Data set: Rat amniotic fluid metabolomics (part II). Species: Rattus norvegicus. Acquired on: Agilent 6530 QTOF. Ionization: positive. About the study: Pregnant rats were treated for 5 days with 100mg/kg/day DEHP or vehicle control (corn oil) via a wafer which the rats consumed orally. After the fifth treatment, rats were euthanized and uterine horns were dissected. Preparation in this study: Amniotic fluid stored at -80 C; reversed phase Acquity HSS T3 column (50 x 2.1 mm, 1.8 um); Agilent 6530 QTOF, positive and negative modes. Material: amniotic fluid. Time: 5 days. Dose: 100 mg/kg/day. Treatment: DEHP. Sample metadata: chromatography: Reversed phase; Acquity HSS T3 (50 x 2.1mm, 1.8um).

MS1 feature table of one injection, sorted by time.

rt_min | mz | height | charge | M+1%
17.98 | 129.128 | 2.2e3 | - | -
17.98 | 222.961 | 1.9e3 | - | -
17.99 | 301.133 | 4.1e3 | - | -
18.00 | 168.024 | 2.7e3 | - | -
18.01 | 123.004 | 5.7e3 | - | -
18.03 | 113.964 | 4.8e3 | - | -
18.05 | 291.193 | 2.2e3 | - | -
18.06 | 222.958 | 1.9e3 | - | -
18.09 | 139.968 | 2.4e3 | - | -
18.11 | 140.988 | 3.9e3 | - | -
18.11 | 143.031 | 2.6e3 | - | -
18.13 | 129.029 | 3.0e3 | - | -
18.15 | 151.040 | 2.0e3 | - | -
18.16 | 168.021 | 2.3e3 | - | -
18.17 | 199.169 | 3.5e3 | - | -
18.17 | 301.133 | 2.9e3 | 1 | 21
18.18 | 111.117 | 3.4e3 | - | -
18.18 | 346.166 | 2.7e3 | - | -
18.18 | 148.580 | 2.1e3 | - | -
18.19 | 249.044 | 6.5e3 | 1 | 21
18.19 | 105.034 | 6.0e3 | 1 | 10
18.19 | 332.150 | 4.9e3 | - | -
18.19 | 334.099 | 3.6e3 | - | -
18.19 | 360.182 | 3.2e3 | - | -
18.19 | 321.131 | 2.6e3 | - | -
18.19 | 446.065 | 2.6e3 | 1 | 37
18.19 | 389.047 | 2.5e3 | - | -
18.19 | 249.147 | 2.1e3 | - | -
18.20 | 353.079 | 4.8e3 | - | -
18.20 | 415.048 | 3.0e3 | 1 | 28
18.20 | 136.039 | 2.0e3 | - | -
18.22 | 497.346 | 2.6e3 | 1 | 29
18.23 | 140.992 | 4.1e3 | - | -
18.24 | 519.328 | 2.7e3 | 1 | 48
18.25 | 275.161 | 2.6e3 | 1 | 14
18.25 | 143.029 | 2.0e3 | - | -
18.27 | 140.962 | 2.2e3 | - | -
18.27 | 222.960 | 1.9e3 | - | -
18.29 | 129.026 | 3.2e3 | - | -
18.31 | 296.219 | 2.5e3 | - | -
18.31 | 253.175 | 1.9e3 | - | -
18.37 | 273.113 | 7.3e3 | 1 | 18
18.37 | 285.106 | 5.4e3 | - | -
18.37 | 633.257 | 3.6e3 | 1 | 47
18.38 | 297.117 | 1.9e3 | 1 | 30
18.39 | 279.141 | 3.0e3 | - | -
18.39 | 197.087 | 2.8e3 | 1 | 18
18.39 | 284.119 | 2.7e3 | - | -
18.40 | 243.092 | 4.0e3 | - | -
18.40 | 295.112 | 2.1e3 | - | -
18.40 | 173.974 | 2.1e3 | - | -
18.41 | 140.068 | 2.5e3 | - | -
18.41 | 251.161 | 2.1e3 | - | -
18.44 | 437.195 | 4.8e3 | 1 | 31
18.44 | 129.028 | 3.1e3 | - | -
18.45 | 253.176 | 1.9e3 | - | -
18.50 | 273.146 | 8.0e3 | 1 | 19
18.53 | 305.171 | 2.0e3 | - | -
18.55 | 381.132 | 2.1e3 | 1 | 26
18.57 | 290.210 | 2.4e3 | - | -
18.59 | 144.984 | 3.5e3 | - | -
18.59 | 156.992 | 2.3e3 | - | -
18.61 | 519.331 | 2.5e3 | 1 | 37
18.64 | 256.132 | 5.4e3 | - | -
18.64 | 419.241 | 3.0e3 | 1 | 26
18.65 | 221.151 | 2.0e3 | - | -
18.66 | 139.971 | 2.1e3 | - | -
18.69 | 583.255 | 6.9e3 | 1 | 38
18.69 | 304.301 | 4.2e3 | 1 | 28
18.69 | 311.218 | 2.3e3 | - | -
18.69 | 151.037 | 2.2e3 | - | -
18.71 | 228.196 | 4.5e3 | - | -
18.74 | 194.118 | 3.6e3 | - | -
18.75 | 140.993 | 4.4e3 | - | -
18.76 | 198.186 | 1.1e4 | 1 | 14
18.76 | 315.156 | 2.6e3 | - | -
18.81 | 351.186 | 6.2e3 | 1 | 21
18.81 | 215.581 | 3.1e3 | - | -
18.81 | 156.990 | 2.5e3 | - | -
18.85 | 333.243 | 5.5e3 | 1 | 27
18.85 | 435.208 | 2.1e3 | - | -
18.86 | 278.210 | 6.7e3 | 1 | 27
18.86 | 145.086 | 2.7e3 | - | -
18.86 | 223.206 | 1.2e4 | 1 | 18
18.86 | 144.586 | 1.2e4 | - | -
18.86 | 310.236 | 1.0e4 | - | -
18.86 | 135.117 | 7.6e3 | 1 | 15
18.86 | 153.127 | 5.8e3 | - | -
18.86 | 256.227 | 4.6e3 | - | -
18.86 | 311.228 | 3.7e3 | - | -
18.86 | 121.099 | 2.5e3 | - | -
18.86 | 124.072 | 2.0e3 | - | -
18.87 | 153.591 | 5.4e3 | - | -
18.88 | 174.104 | 2.9e3 | - | -
18.93 | 581.300 | 6.7e3 | 1 | 38
18.93 | 252.128 | 3.2e3 | - | -
18.93 | 461.325 | 2.4e3 | 1 | 37
18.94 | 519.329 | 1.2e4 | 1 | 35
18.94 | 479.336 | 7.1e3 | 1 | 33
18.95 | 241.179 | 2.2e3 | - | -
